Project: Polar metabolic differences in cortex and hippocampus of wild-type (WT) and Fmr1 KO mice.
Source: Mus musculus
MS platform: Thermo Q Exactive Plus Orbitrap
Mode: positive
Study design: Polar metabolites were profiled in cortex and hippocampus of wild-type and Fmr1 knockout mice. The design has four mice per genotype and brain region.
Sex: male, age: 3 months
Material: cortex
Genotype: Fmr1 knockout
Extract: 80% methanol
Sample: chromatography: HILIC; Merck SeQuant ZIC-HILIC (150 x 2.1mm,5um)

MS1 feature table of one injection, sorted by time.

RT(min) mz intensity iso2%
10.50 299.085 3.1e5 -
10.50 243.026 1.2e5 -
10.52 146.980 5.0e5 -
10.52 988.349 1.5e5 -
10.52 204.154 1.3e5 -
10.52 262.139 1.2e5 -
10.52 70.066 1.2e5 -
10.52 98.097 8.9e4 -
10.55 291.082 2.0e5 -
10.55 336.140 1.5e5 -
10.55 200.184 1.2e5 -
10.55 141.139 1.1e5 -
10.55 290.146 9.4e4 -
10.57 150.027 9.5e4 -
10.60 428.037 7.5e4 -
10.62 283.019 2.7e5 -
10.62 301.152 9.7e4 -
10.65 306.094 1.0e5 -
10.67 257.042 8.1e4 -
10.67 212.084 7.0e4 -
10.69 377.000 3.6e5 -
10.69 400.076 1.2e5 -
10.69 76.076 9.8e4 -
10.69 113.000 9.3e4 -
10.69 116.107 7.7e4 -
10.69 432.996 7.1e4 -
10.74 673.033 1.1e5 -
10.74 126.022 1.1e5 -
10.74 214.099 8.7e4 -
10.77 171.100 7.9e4 -
10.77 172.116 6.9e4 -
10.79 308.082 1.7e5 -
10.79 118.065 8.9e4 -
10.82 279.093 1.1e5 -
10.82 669.078 8.9e4 -
10.84 635.141 5.4e5 -
10.84 238.038 3.7e5 -
10.84 484.117 1.4e5 -
10.84 168.990 1.3e5 -
10.86 651.114 8.9e4 -
10.89 142.948 7.6e4 -
10.91 188.115 2.8e5 -
10.91 375.223 1.7e5 -
10.91 228.232 1.4e5 -
10.91 284.197 1.4e5 -
10.91 102.128 1.2e5 -
10.91 590.089 7.9e4 -
10.94 263.087 4.6e5 -
10.94 259.021 1.3e5 -
10.94 152.071 9.6e4 -
10.94 95.061 8.6e4 -
10.94 116.107 7.0e4 -
10.96 245.077 4.8e5 -
10.96 237.164 1.2e5 -
10.96 131.118 9.5e4 -
10.96 98.097 7.4e4 -
10.99 249.072 2.7e5 -
10.99 171.138 7.6e4 -
10.99 115.070 7.5e4 -
11.01 185.111 5.1e5 -
11.01 215.154 4.5e5 -
11.01 239.148 1.1e5 -
11.03 298.187 4.3e5 -
11.06 466.013 2.8e5 -
11.06 103.087 1.6e5 -
11.06 225.016 1.2e5 -
11.06 243.026 8.7e4 -
11.06 112.112 7.2e4 -
11.08 127.039 1.2e5 -
11.08 887.054 9.4e4 -
11.08 269.211 8.4e4 -
11.11 932.998 2.6e5 -
11.11 338.030 2.3e5 -
11.11 840.249 2.1e5 -
11.11 882.365 1.3e5 -
11.11 266.966 1.3e5 -
11.11 986.173 1.1e5 -
11.13 295.059 1.3e5 -
11.16 884.946 5.0e5 -
11.16 840.649 2.7e5 -
11.16 883.893 2.2e5 -
11.16 884.052 2.1e5 -
11.16 935.219 2.1e5 -
11.16 935.273 1.6e5 -
11.16 932.499 1.3e5 -
11.16 322.993 1.0e5 -
11.16 176.961 9.8e4 -
11.16 986.644 7.3e4 -
11.18 987.642 3.3e5 -
11.18 883.787 2.0e5 -
11.18 800.476 1.9e5 -
11.18 934.830 1.8e5 -
11.18 932.438 1.7e5 -
11.18 931.273 1.3e5 -
11.18 931.720 1.1e5 -
11.18 839.798 1.1e5 -
11.18 990.641 8.0e4 -
11.20 933.441 3.9e5 -
11.20 990.994 2.5e5 -
11.20 931.386 2.1e5 -
